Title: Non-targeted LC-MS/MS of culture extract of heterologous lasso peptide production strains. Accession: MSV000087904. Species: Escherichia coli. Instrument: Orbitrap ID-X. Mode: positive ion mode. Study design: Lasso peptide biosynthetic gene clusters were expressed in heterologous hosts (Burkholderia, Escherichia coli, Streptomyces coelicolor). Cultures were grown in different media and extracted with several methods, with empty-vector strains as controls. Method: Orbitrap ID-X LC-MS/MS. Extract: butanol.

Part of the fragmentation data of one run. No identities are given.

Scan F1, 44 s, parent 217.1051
69.0335|5;80.9481|41;82.0884|5;84.9600|17;217.1066|100

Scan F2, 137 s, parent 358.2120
70.0654|100;112.0763|26;202.0881|18;228.1038|7

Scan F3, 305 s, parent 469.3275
76.0289|6;102.0912|100;123.1163|17;163.1889|6;469.3303|14

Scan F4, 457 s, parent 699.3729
89.0608|18;96.0820|22;97.0661|9;133.0879|9;141.0930|16;268.1052|8;312.1321|100

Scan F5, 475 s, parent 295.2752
57.0008|6;57.0699|11;85.0759|17;105.0339|7;125.8740|7;136.1628|6;295.2756|100

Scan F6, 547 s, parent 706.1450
85.0660|7;87.0452|33;87.0635|6;89.0609|100;101.0611|17;102.0691|6;103.0769|7;109.0769|5;117.0928|6;129.0930|8;133.0879|54;147.1040|9;177.1151|18;191.1311|6;564.5227|4;565.5224|6

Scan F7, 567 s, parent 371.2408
89.0596|30;91.0542|9;129.0539|9;133.0863|10;135.0439|24;238.0861|10;248.7949|9;268.2631|15;371.2416|100

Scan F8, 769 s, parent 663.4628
327.0771|3;383.1410|11;439.2035|30;495.2654|60;551.3280|30;607.3910|17;663.4639|100

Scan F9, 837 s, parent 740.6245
87.0453|14;89.0608|100;95.0868|14;101.0611|14;109.1026|8;113.1341|8;117.0929|6;119.0719|5;131.0721|8;133.0879|67;149.0831|8;151.1503|10;177.1152|11;195.1261|6;221.1424|12;239.1534|21;245.2149|6;313.1917|7;351.2806|9;425.3204|8;499.3566|12;611.4844|13
